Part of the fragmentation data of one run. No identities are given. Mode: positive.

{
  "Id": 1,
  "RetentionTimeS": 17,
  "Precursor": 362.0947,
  "moz": [85.0242,87.0479,97.0219,103.0336,115.0345,127.0362,138.0202,145.0476,146.0463,155.0250,163.0612,164.0632,170.9960,185.0381,185.0897,191.0389,194.9902,200.0443,203.0513,219.0216,256.9835,261.0222,272.0638,277.0247,279.0380,281.0704,325.1177,351.0505],
  "relInt": [0.35,0.10,0.14,0.12,0.09,0.36,0.09,0.52,0.10,0.11,0.45,0.07,0.09,0.33,0.11,0.22,0.06,0.25,0.61,0.15,0.07,0.21,0.14,0.07,0.11,1.00,0.08,0.10]
}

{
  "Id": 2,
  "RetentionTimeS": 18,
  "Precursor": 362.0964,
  "moz": [84.0183,85.0262,97.0288,102.0530,109.0229,113.0924,127.0232,145.0201,145.0465,147.1085,150.0921,163.0599,170.9951,180.0887,185.0418,191.0347,193.0884,200.0454,203.0509,207.0754,219.0167,221.0939,259.0751,272.0882,275.7458,281.0709,291.0265,362.0931],
  "relInt": [0.25,0.23,0.29,0.21,0.23,0.21,0.21,0.25,0.66,0.29,0.44,1.00,0.20,0.25,0.21,0.20,0.25,0.47,0.65,0.24,0.21,0.19,0.23,0.37,0.31,0.19,0.20,0.46]
}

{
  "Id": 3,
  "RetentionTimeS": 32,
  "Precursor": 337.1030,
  "moz": [90.0551,94.9729,156.9817,160.0537,178.0731,212.9818,231.0692,232.9874,233.0103,241.9675,243.0438,260.9372,262.0303,262.9285,270.9453,277.1820,285.0085,294.8699,294.9198,302.1112,308.8754,311.9696,314.1700,320.1721,337.1051],
  "relInt": [0.11,0.09,0.09,0.09,0.09,0.04,0.08,0.08,0.05,0.07,0.08,0.05,0.12,0.06,0.08,0.07,0.15,0.07,0.08,0.08,0.05,0.08,0.07,0.06,1.00]
}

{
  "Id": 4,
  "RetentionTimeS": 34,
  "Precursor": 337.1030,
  "moz": [150.9300,173.9560,187.9767,193.0079,207.0210,246.9435,251.8497,267.0009,270.9108,274.0364,278.9944,289.8958,295.0116,312.2238,335.1255,337.1041],
  "relInt": [0.09,0.07,0.13,0.16,0.07,0.10,0.10,0.09,0.07,0.07,0.08,0.08,0.12,0.11,0.08,1.00]
}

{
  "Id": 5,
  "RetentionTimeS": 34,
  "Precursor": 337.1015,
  "moz": [96.0435,161.9803,190.9462,201.9768,215.0150,225.9554,235.9707,259.0016,260.0350,268.0999,275.0522,298.8769,300.0655,301.0819,307.0678,307.9350,308.9994,312.9208,337.1036],
  "relInt": [0.15,0.10,0.06,0.07,0.06,0.15,0.11,0.10,0.10,0.07,0.09,0.10,0.06,0.07,0.06,0.14,0.10,0.05,1.00]
}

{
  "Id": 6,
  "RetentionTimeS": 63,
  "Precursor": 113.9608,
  "moz": [90.9454,92.9428,100.9412,108.9520,113.9610],
  "relInt": [0.26,0.10,0.29,0.05,1.00]
}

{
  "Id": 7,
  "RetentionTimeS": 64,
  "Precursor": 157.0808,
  "moz": [88.9522,114.9556,115.9677,117.9654,125.0003,134.9883,140.0712,150.9612,157.0831],
  "relInt": [0.23,0.12,0.12,0.18,0.07,0.12,0.12,0.09,1.00]
}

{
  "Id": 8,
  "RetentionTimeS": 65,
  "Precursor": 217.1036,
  "moz": [116.9632,125.9828,129.0978,140.9152,170.1627,170.9274,182.0340,187.0981,191.0613,196.9155,200.9393,202.0199,210.9910,213.9156,215.0115,217.1041],
  "relInt": [0.09,0.06,0.11,0.06,0.11,0.05,0.11,0.08,0.08,0.06,0.09,0.17,0.10,0.06,0.06,1.00]
}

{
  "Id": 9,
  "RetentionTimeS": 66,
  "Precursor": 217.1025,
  "moz": [97.9865,105.0324,109.0587,111.9778,126.0531,146.9841,153.0098,156.9679,157.1039,163.0349,171.0297,173.9732,174.9836,188.0634,197.0151,208.0419,209.0713,214.1103,217.1006],
  "relInt": [0.07,0.08,0.05,0.05,0.07,0.06,0.04,0.07,0.09,0.08,0.07,0.12,0.08,0.10,0.08,0.06,0.06,0.09,1.00]
}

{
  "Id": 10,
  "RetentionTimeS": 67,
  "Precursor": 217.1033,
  "moz": [88.0342,106.9200,115.9552,127.9651,132.9573,143.9976,153.0870,156.0817,167.2179,174.0287,176.9588,182.1050,191.0578,209.9298,214.9335,217.1009],
  "relInt": [0.07,0.05,0.05,0.04,0.12,0.06,0.05,0.05,0.07,0.04,0.06,0.08,0.04,0.04,0.05,1.00]
}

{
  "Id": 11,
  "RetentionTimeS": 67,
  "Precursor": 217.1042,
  "moz": [84.9529,105.0333,114.9658,129.9958,130.9603,143.0384,149.9795,153.0920,158.9932,176.9655,186.1015,191.0063,194.1129,195.1169,202.0242,202.0758,209.0624,211.8922,215.0068,217.1020],
  "relInt": [0.04,0.05,0.03,0.07,0.05,0.07,0.05,0.04,0.11,0.06,0.07,0.07,0.04,0.07,0.04,0.05,0.05,0.06,0.03,1.00]
}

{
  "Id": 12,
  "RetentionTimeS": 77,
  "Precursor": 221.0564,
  "moz": [102.9450,108.0643,115.0010,151.9327,159.0753,169.0606,175.9337,177.0080,185.0805,186.0576,186.0869,187.0613,187.0925,188.0160,188.0729,196.9647,204.0376,209.9557,213.0432,217.1035,221.0578],
  "relInt": [0.01,0.01,0.01,0.02,0.02,0.01,0.02,0.01,0.15,0.01,0.38,0.01,0.01,0.02,0.01,0.01,0.02,0.01,0.01,0.01,1.00]
}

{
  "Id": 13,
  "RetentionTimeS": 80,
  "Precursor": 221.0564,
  "moz": [169.0597,185.0825,186.0646,186.0887,186.1109,196.9925,212.9408,219.0136,221.0542],
  "relInt": [0.08,0.21,0.10,0.36,0.27,0.07,0.10,0.09,1.00]
}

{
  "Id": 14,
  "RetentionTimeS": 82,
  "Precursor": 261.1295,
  "moz": [102.0518,105.0295,117.0351,153.9772,155.0665,175.9733,177.0523,179.9415,181.0979,187.0329,195.1038,202.9987,205.1279,208.0649,214.0854,219.0526,220.0378,230.0381,232.9865,235.0475,242.9429,243.0565,243.9256,244.9294,248.9887,251.0421,254.9406,261.1265],
  "relInt": [0.03,0.11,0.03,0.03,0.04,0.04,0.07,0.03,0.03,0.03,0.06,0.05,0.03,0.04,0.03,0.03,0.03,0.04,0.03,0.03,0.03,0.03,0.03,0.03,0.03,0.03,0.03,1.00]
}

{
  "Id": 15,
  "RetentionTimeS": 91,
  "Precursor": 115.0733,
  "moz": [90.9469,97.0623,98.0667,115.0730],
  "relInt": [0.09,0.47,0.05,1.00]
}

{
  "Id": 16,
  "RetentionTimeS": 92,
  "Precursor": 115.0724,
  "moz": [90.9465,97.0628,100.9411,102.9887,104.8536,115.0726],
  "relInt": [0.03,0.40,0.03,0.04,0.03,1.00]
}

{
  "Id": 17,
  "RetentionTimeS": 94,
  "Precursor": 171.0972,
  "moz": [95.0454,130.0001,131.9955,139.0150,149.9464,153.0918,171.0939],
  "relInt": [0.22,0.07,0.08,0.08,0.08,0.13,1.00]
}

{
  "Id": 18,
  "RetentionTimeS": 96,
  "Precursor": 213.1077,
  "moz": [84.9580,93.0671,115.0031,132.9547,149.9953,154.9269,170.9414,190.9989,191.9702,200.9977,213.1063],
  "relInt": [0.08,0.07,0.08,0.04,0.10,0.07,0.08,0.08,0.07,0.16,1.00]
}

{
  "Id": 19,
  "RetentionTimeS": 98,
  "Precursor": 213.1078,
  "moz": [97.0630,105.0324,121.0494,131.9241,142.9505,147.0204,152.9500,167.0415,174.9828,177.0122,177.0469,177.1100,191.9188,201.1116,204.9998,209.0238,209.9926,213.1073],
  "relInt": [0.04,0.05,0.03,0.03,0.04,0.04,0.04,0.04,0.15,0.04,0.03,0.03,0.04,0.03,0.06,0.03,0.06,1.00]
}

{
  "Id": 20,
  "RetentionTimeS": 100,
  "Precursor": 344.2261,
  "moz": [89.0546,133.0858,134.0907,148.0400,151.0388,175.0923,177.0505,183.9706,225.1089,226.8904,237.8749,241.0045,268.0972,283.1757,310.1895,311.0830,324.0020,327.2003,328.2024,344.2274],
  "relInt": [0.24,0.45,0.12,0.06,0.12,0.09,0.13,0.04,0.07,0.06,0.09,0.05,0.14,0.10,0.08,0.06,0.05,1.00,0.31,0.05]
}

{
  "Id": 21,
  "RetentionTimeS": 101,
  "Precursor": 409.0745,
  "moz": [112.9162,142.0304,145.0275,145.0640,146.0290,164.0090,177.0522,178.0564,199.0340,207.0535,233.0204,233.0485,255.3062,260.0977,261.1138,349.8393,387.7523,406.1788,409.0796],
  "relInt": [0.05,0.08,0.11,0.10,0.28,0.10,0.48,0.11,0.33,0.12,0.58,0.12,0.05,0.11,0.08,0.08,0.07,0.11,1.00]
}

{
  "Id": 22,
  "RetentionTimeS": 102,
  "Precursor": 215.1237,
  "moz": [81.0694,117.0912,149.9353,155.9683,174.0147,176.8732,177.0466,179.9523,181.9570,195.0756,198.1447,215.1246],
  "relInt": [0.12,0.15,0.09,0.09,0.11,0.04,0.09,0.09,0.10,0.07,0.10,1.00]
}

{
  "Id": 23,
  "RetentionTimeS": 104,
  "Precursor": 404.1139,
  "moz": [95.0795,133.1001,145.0262,146.0266,149.0549,174.0942,177.0525,178.0533,221.1507,233.0545,259.1072,260.0854,289.9594,303.9365,341.2038,375.0480],
  "relInt": [0.08,0.10,0.41,0.06,0.10,0.08,1.00,0.23,0.06,0.07,0.14,0.06,0.12,0.06,0.06,0.08]
}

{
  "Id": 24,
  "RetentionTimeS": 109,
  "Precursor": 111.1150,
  "moz": [83.0825,84.0920,87.0024,88.0019,96.0061,97.0031,98.0060,111.1142],
  "relInt": [0.04,0.03,0.16,0.09,0.04,0.05,0.05,1.00]
}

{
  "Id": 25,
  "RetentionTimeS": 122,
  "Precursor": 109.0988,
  "moz": [87.0029,96.0098,99.9446,109.0981],
  "relInt": [0.21,0.12,0.10,1.00]
}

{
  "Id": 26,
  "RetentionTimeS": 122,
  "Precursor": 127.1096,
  "moz": [85.1001,109.0257,109.1000,127.1087],
  "relInt": [0.05,0.04,1.00,0.82]
}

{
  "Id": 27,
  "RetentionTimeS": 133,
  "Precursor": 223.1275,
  "moz": [105.0192,107.0818,121.0979,138.9219,139.1153,139.9670,158.9218,159.1181,159.9701,161.0086,172.0275,172.0523,177.0479,180.9304,187.1159,195.0106,197.0139,197.9735,198.9139,208.0331,209.0001,213.9748,215.0192,223.1277],
  "relInt": [0.15,0.08,0.12,0.09,0.09,0.10,0.10,0.10,0.08,0.11,0.11,0.11,0.11,0.07,0.12,0.05,0.13,0.06,0.06,0.11,0.10,0.09,0.09,1.00]
}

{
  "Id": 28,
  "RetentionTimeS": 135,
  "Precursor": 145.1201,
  "moz": [99.1123,109.0988,110.1045,117.0376,122.0316,127.1078],
  "relInt": [0.05,1.00,0.11,0.08,0.03,0.18]
}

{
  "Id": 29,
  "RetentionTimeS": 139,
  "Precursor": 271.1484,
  "moz": [77.0007,79.0514,183.9648,209.9571,249.0870,271.1484],
  "relInt": [0.09,0.09,0.07,0.05,0.06,1.00]
}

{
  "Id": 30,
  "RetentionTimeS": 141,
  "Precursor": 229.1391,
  "moz": [127.0353,132.9367,145.9233,147.9434,148.9724,149.9560,153.0919,187.0347,193.1087,229.1401],
  "relInt": [0.07,0.07,0.04,0.07,0.06,0.05,0.05,0.06,0.07,1.00]
}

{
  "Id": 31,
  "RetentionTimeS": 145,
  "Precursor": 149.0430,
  "moz": [75.0203,93.0330,133.0119,149.0406],
  "relInt": [0.24,0.14,0.64,1.00]
}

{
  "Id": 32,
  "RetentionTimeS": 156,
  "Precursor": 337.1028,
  "moz": [85.0275,111.0378,115.0354,127.0353,134.0635,143.0916,156.0993,189.0346,198.9679,205.0733,209.0721,218.0429,233.0226,234.9837,236.0098,259.0382,267.1177,270.0760,277.9885,287.0540,289.9601,290.0514,303.0311,317.0892,318.2971,324.1307,329.0222,337.1010],
  "relInt": [0.06,0.14,0.06,0.09,0.07,0.10,0.09,0.15,0.11,0.09,0.08,0.10,0.07,0.07,0.09,0.07,0.07,0.08,0.08,0.08,0.08,0.09,0.13,0.07,0.10,0.11,0.09,1.00]
}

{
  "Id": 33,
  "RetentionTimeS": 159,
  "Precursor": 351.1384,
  "moz": [126.9963,153.1244,177.0527,188.0345,208.0709,211.1219,212.0673,213.0414,215.0319,226.0219,231.0349,247.0914,247.1277,248.1281,248.1501,261.0815,271.0603,282.0831,283.0471,285.9413,294.0088,299.1140,327.0206,331.8857,337.0981,342.8971,347.0649,351.1411],
  "relInt": [0.12,0.07,0.10,0.10,0.09,0.08,0.08,0.07,0.10,0.09,0.08,0.09,0.59,0.13,0.09,0.12,0.21,0.12,0.09,0.08,0.09,0.07,0.09,0.09,0.08,0.08,0.08,1.00]
}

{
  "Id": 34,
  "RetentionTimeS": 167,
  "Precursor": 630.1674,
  "moz": [85.0262,129.0507,143.0014,153.0161,177.0515,195.0170,219.0218,244.0529,263.0497,303.0855,304.0903,325.0708,331.0969,341.0362,344.0159,359.0444,377.0532,395.0589,419.0751,431.1349,449.1584,465.1326,476.1164,477.1197,485.1161,503.0839,522.0970,630.1743],
  "relInt": [0.24,0.14,0.06,0.35,0.27,0.05,0.08,0.08,0.07,1.00,0.21,0.06,0.25,0.09,0.05,0.08,0.17,0.05,0.07,0.11,0.08,0.15,0.58,0.16,0.06,0.07,0.06,0.20]
}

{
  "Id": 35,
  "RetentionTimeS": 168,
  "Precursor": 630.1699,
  "moz": [75.0462,85.0256,147.0629,153.0170,177.0509,197.0399,214.9919,251.0214,263.0541,303.0833,304.0899,305.0774,325.0577,331.0938,341.0322,359.0462,377.0509,395.0576,431.1339,449.1312,465.1400,471.3538,476.1153,477.1112,478.1110,503.0854,521.0674,630.1636],
  "relInt": [0.09,0.15,0.13,0.42,0.25,0.09,0.09,0.13,0.10,1.00,0.25,0.10,0.14,0.15,0.11,0.13,0.21,0.13,0.21,0.12,0.21,0.10,0.61,0.14,0.09,0.10,0.08,0.25]
}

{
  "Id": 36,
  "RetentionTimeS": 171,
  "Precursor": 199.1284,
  "moz": [113.9661,128.9506,139.1077,153.9524,155.0679,155.9754,157.9938,162.1420,173.9832,174.9824,175.9755,176.9771,177.9533,177.9785,199.1295],
  "relInt": [0.09,0.11,0.06,0.06,0.14,0.06,0.13,0.10,0.05,0.05,0.10,0.07,0.06,0.15,1.00]
}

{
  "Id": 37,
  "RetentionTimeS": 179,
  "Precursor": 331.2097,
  "moz": [85.0238,149.0571,261.0222,299.2203,299.9724,300.0407,305.9520,312.0557,317.0331,317.0598,329.1909],
  "relInt": [0.42,0.45,0.47,0.47,0.32,0.53,0.47,0.84,0.47,0.39,1.00]
}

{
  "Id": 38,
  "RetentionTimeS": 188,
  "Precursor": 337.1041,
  "moz": [114.0485,121.0990,130.0832,149.0596,177.0495,189.1225,194.1401,200.0736,202.1133,208.8604,234.9711,253.0161,256.0797,263.0810,266.9961,267.1054,271.0240,275.9568,286.9661,291.9561,293.0327,299.0611,299.1942,317.1142,319.2850,329.1953,331.2100,337.1040],
  "relInt": [0.08,0.09,0.08,0.18,0.14,0.11,0.15,0.09,0.22,0.09,0.08,0.09,0.12,0.12,0.09,0.14,0.09,0.11,0.10,0.13,0.09,0.08,0.11,0.09,0.10,0.09,0.12,1.00]
}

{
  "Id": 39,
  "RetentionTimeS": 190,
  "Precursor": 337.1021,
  "moz": [84.9519,95.0491,128.0655,142.9924,149.0625,177.0492,178.9398,201.0684,205.0152,206.9125,235.0515,243.0551,250.9596,266.1013,274.8947,282.0092,282.0981,286.8624,295.8930,297.8015,303.9157,337.1046],
  "relInt": [0.10,0.10,0.05,0.11,0.07,0.08,0.09,0.07,0.08,0.08,0.17,0.09,0.07,0.18,0.09,0.12,0.14,0.11,0.11,0.10,0.07,1.00]
}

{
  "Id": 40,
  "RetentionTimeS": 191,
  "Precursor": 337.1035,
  "moz": [141.0850,149.0564,173.9578,177.0524,189.0106,205.1027,215.1348,223.0103,238.9575,245.1479,259.9277,262.0328,265.0220,268.0641,279.1572,283.1246,287.1263,287.1646,288.0395,294.0014,295.1094,300.6805,305.0819,305.2498,311.8387,313.1202,326.9669,337.1043],
  "relInt": [0.15,0.08,0.10,0.08,0.08,0.11,0.11,0.08,0.09,0.07,0.06,0.09,0.09,0.08,0.06,0.06,0.10,0.15,0.08,0.06,0.08,0.13,0.06,0.05,0.08,0.09,0.09,1.00]
}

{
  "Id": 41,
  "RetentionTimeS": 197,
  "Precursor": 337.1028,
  "moz": [125.0309,127.0384,133.9679,145.0266,155.0852,170.9251,174.9682,177.0486,192.2284,237.0291,243.0427,245.0751,256.0595,281.0291,286.0479,287.1853,300.9310,302.1810,316.8979,317.0584,318.1280,326.9723,334.9693,337.1038],
  "relInt": [0.04,0.05,0.06,0.05,0.09,0.06,0.04,0.14,0.04,0.08,0.06,0.07,0.05,0.04,0.06,0.07,0.05,0.06,0.04,0.08,0.05,0.07,0.09,1.00]
}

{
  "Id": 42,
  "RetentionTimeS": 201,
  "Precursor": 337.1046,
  "moz": [101.0559,127.0362,131.0159,132.9736,149.0545,149.1361,186.9783,191.0305,203.9899,207.0637,214.9898,222.8808,228.8813,232.0303,251.9951,261.9886,289.9868,291.8476,292.9925,303.3667,310.8284,317.1511,324.0948,326.9581,327.9000,329.9179,335.2292,337.1014],
  "relInt": [0.10,0.08,0.11,0.09,0.09,0.12,0.08,0.07,0.08,0.11,0.09,0.08,0.09,0.09,0.07,0.06,0.07,0.13,0.09,0.12,0.08,0.07,0.12,0.10,0.09,0.07,0.09,1.00]
}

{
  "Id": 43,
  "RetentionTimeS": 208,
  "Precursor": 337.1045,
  "moz": [91.0392,125.0507,145.0393,149.0937,155.0338,164.0620,177.0470,208.9497,212.1121,237.0205,246.9453,251.1770,254.1162,263.9839,278.0406,280.9174,285.9089,299.2009,301.8466,304.0559,306.0126,314.9151,315.1727,315.1929,331.1906,334.0151,335.1784,337.1028],
  "relInt": [0.19,0.11,0.12,0.10,0.10,0.09,0.11,0.09,0.11,0.11,0.13,0.12,0.12,0.17,0.10,0.10,0.11,0.11,0.13,0.10,0.18,0.09,0.09,0.10,0.11,0.14,0.12,1.00]
}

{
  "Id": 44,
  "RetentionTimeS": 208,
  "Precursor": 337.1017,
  "moz": [85.0251,105.0329,110.0556,126.0067,130.9758,131.0026,144.0059,146.0726,167.0298,185.1194,210.1897,213.9958,230.9484,231.0920,232.0662,238.0316,255.9749,261.9981,279.0781,289.0748,301.1407,308.0027,313.1927,315.9310,319.2723,320.2402,322.9762,337.1034],
  "relInt": [0.09,0.13,0.11,0.11,0.09,0.08,0.09,0.10,0.06,0.08,0.06,0.07,0.12,0.09,0.09,0.06,0.08,0.06,0.09,0.07,0.07,0.07,0.06,0.11,0.06,0.07,0.07,1.00]
}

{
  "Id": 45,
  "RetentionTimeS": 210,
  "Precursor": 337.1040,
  "moz": [97.0993,99.0396,114.9462,143.0921,169.0093,174.0000,177.9652,183.9678,185.0285,189.0344,219.0142,220.9035,233.9757,234.0520,250.9710,257.1410,261.0052,264.9207,269.8728,284.0573,296.0455,298.9929,308.0910,316.2891,317.0195,318.0985,324.0439,337.1000],
  "relInt": [0.10,0.09,0.11,0.11,0.15,0.10,0.12,0.09,0.11,0.11,0.13,0.10,0.13,0.09,0.10,0.10,0.14,0.15,0.09,0.10,0.09,0.09,0.15,0.11,0.09,0.11,0.09,1.00]
}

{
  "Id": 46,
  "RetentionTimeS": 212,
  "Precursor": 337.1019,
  "moz": [109.0245,143.0110,149.1294,158.9994,177.0594,177.0939,195.0293,204.9077,213.0362,229.0352,254.1826,272.0116,272.9104,276.8881,289.0970,306.9325,307.0833,307.3096,311.0630,312.1186,315.1721,323.0901,332.2084,334.0584,335.1407,337.1030],
  "relInt": [0.08,0.11,0.14,0.10,0.16,0.07,0.12,0.09,0.09,0.09,0.10,0.14,0.05,0.06,0.09,0.13,0.08,0.09,0.12,0.08,0.18,0.11,0.10,0.08,0.09,1.00]
}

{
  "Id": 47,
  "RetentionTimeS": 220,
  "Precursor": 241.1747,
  "moz": [157.9856,180.9939,219.0053,222.1070,223.0493,241.1777],
  "relInt": [0.09,0.07,0.08,0.08,0.12,1.00]
}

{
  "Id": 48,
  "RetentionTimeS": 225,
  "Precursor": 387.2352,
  "moz": [185.0359,245.8210,252.1298,281.0251,337.1213,349.2333,351.0283,387.2354],
  "relInt": [0.05,0.12,0.11,0.11,0.14,0.05,0.14,1.00]
}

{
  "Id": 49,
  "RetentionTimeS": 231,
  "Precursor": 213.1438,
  "moz": [84.9585,107.0161,114.9639,125.9855,142.0163,149.9409,163.0971,173.9823,175.0767,186.0053,191.9816,193.0399,194.0933,195.1237,209.9796,213.1441],
  "relInt": [0.15,0.14,0.08,0.10,0.08,0.13,0.13,0.09,0.09,0.05,0.08,0.05,0.10,0.10,0.10,1.00]
}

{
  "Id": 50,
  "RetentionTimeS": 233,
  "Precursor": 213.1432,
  "moz": [84.9560,115.9608,131.9270,134.0728,141.9419,143.9937,166.0026,167.9659,171.0204,171.1129,174.9445,177.9543,179.9755,183.9058,183.9303,191.9665,206.1243,213.1443],
  "relInt": [0.04,0.07,0.19,0.10,0.11,0.18,0.08,0.09,0.11,0.05,0.09,0.06,0.10,0.06,0.07,0.06,0.07,1.00]
}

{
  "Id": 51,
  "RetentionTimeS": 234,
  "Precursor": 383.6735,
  "moz": [130.0431,234.0161,236.9784,242.1124,253.9537,257.0933,265.1378,268.0906,280.1447,320.6669,330.7841,341.0864,346.1193,355.1715,360.1638,374.6645,375.1701,375.6665,383.6728],
  "relInt": [0.07,0.06,0.05,0.09,0.05,0.09,0.08,0.06,0.07,0.09,0.05,0.06,0.07,0.07,0.06,0.29,0.10,0.10,1.00]
}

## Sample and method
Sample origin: Citrus sinensis
Mass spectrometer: maXis 4G
Material: leaf
Extract: ethanol
Strain: Valencia orange
Dataset: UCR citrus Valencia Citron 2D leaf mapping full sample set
